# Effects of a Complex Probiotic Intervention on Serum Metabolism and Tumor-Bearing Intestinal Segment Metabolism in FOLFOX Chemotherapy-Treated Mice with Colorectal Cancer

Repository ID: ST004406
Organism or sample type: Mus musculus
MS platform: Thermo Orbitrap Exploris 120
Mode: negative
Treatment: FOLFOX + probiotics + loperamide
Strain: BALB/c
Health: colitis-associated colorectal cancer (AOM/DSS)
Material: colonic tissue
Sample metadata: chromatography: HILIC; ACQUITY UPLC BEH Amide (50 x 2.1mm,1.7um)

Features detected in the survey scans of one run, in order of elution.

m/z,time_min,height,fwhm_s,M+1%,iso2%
548.374,2.61,1.7e5,3,-,-
143.034,2.61,1.7e5,5,-,-
198.089,2.61,1.4e5,5,-,-
188.082,2.62,1.5e6,4,10,-
351.176,2.62,1.1e6,3,-,-
296.181,2.62,1.0e6,3,10,-
209.066,2.62,1.0e6,5,9,-
154.036,2.62,9.6e5,13,4,-
278.087,2.62,9.4e5,5,13,-
208.118,2.62,5.7e5,4,-,-
225.108,2.62,5.0e5,5,-,-
398.264,2.62,4.5e5,3,-,-
340.160,2.62,4.1e5,3,-,-
244.082,2.62,4.0e5,5,-,-
227.139,2.62,3.8e5,4,-,-
161.045,2.62,3.8e5,35,-,-
113.024,2.62,3.8e5,5,-,-
260.077,2.62,3.7e5,5,-,-
262.092,2.62,3.3e5,5,-,-
308.134,2.62,3.2e5,3,-,-
321.129,2.62,2.6e5,3,-,-
322.113,2.62,2.4e5,4,-,-
130.095,2.62,2.3e5,3,-,-
226.074,2.62,2.0e5,3,-,-
231.098,2.62,1.6e5,5,-,-
367.104,2.63,8.2e5,5,14,-
283.163,2.63,5.7e5,3,-,-
130.093,2.63,5.0e5,3,-,-
323.117,2.63,5.0e5,3,-,-
130.092,2.63,4.4e5,3,-,-
299.137,2.63,3.6e5,3,-,-
183.028,2.63,3.5e5,5,-,-
343.171,2.63,3.5e5,3,-,-
337.043,2.63,3.0e5,4,-,-
215.064,2.63,2.4e5,4,-,-
366.107,2.63,2.4e5,5,-,-
359.148,2.63,2.4e5,3,-,-
132.091,2.63,2.2e5,4,-,-
416.225,2.63,2.1e5,3,-,-
130.078,2.63,1.9e5,4,-,-
335.107,2.63,1.8e5,3,-,-
267.082,2.63,1.7e5,5,-,-
191.055,2.63,1.3e5,5,-,-
272.098,2.64,1.3e6,6,-,-
103.003,2.64,1.2e6,15,-,-
468.169,2.64,1.1e6,3,18,-
116.035,2.64,9.9e5,4,-,-
348.126,2.64,6.7e5,4,10,-
397.114,2.64,4.5e5,5,16,-
252.062,2.64,4.3e5,7,-,-
284.266,2.64,4.2e5,56,-,-
96.020,2.64,3.4e5,6,-,-
275.033,2.64,3.0e5,17,-,-
138.042,2.64,2.8e5,7,-,-
467.185,2.64,2.5e5,3,-,-
272.124,2.64,2.5e5,3,-,-
236.077,2.64,2.0e5,5,-,-
365.088,2.64,2.0e5,6,-,-
176.056,2.64,1.9e5,4,-,-
634.264,2.64,1.7e5,3,-,-
209.045,2.64,1.4e5,24,-,-
313.039,2.64,1.4e5,6,-,-
228.083,2.65,5.5e5,7,-,-
264.034,2.65,3.4e5,6,-,-
387.052,2.65,1.7e5,5,-,-
403.025,2.65,1.3e5,3,-,-
396.118,2.65,1.3e5,4,-,-
267.009,2.66,5.0e5,9,-,-
354.101,2.66,2.9e5,5,21,-
340.020,2.66,2.4e5,9,-,-
282.982,2.66,1.7e5,8,-,-
142.050,2.66,1.7e5,4,-,-
301.129,2.66,1.5e5,3,-,-
283.077,2.67,9.4e5,8,9,-
226.057,2.67,6.0e5,3,-,-
156.052,2.67,2.5e5,7,-,-
324.042,2.67,1.5e5,5,-,-
219.977,2.68,7.8e5,8,-,-
299.005,2.68,5.5e5,8,-,-
235.973,2.68,2.1e5,17,-,-
381.006,2.68,2.0e5,3,-,-
301.979,2.68,1.6e5,7,-,-
223.019,2.68,1.5e5,8,-,-
130.051,2.70,1.2e6,4,6,-
299.072,2.70,8.0e5,6,10,-
399.130,2.70,6.2e5,3,15,-
263.061,2.70,2.8e5,3,-,-
398.134,2.70,1.5e5,3,-,-
217.048,2.71,1.2e6,3,7,26
370.139,2.71,9.1e5,3,-,-
285.044,2.71,2.6e5,3,-,-
245.042,2.71,2.1e5,7,-,-
259.069,2.71,2.1e5,3,-,-
241.092,2.71,1.9e5,4,-,-
220.995,2.71,1.4e5,16,-,-
429.140,2.71,1.3e5,3,-,-
275.043,2.71,1.3e5,3,-,-
369.119,2.72,1.2e6,4,13,-
244.043,2.72,8.9e5,7,-,-
379.084,2.72,6.8e5,3,25,21
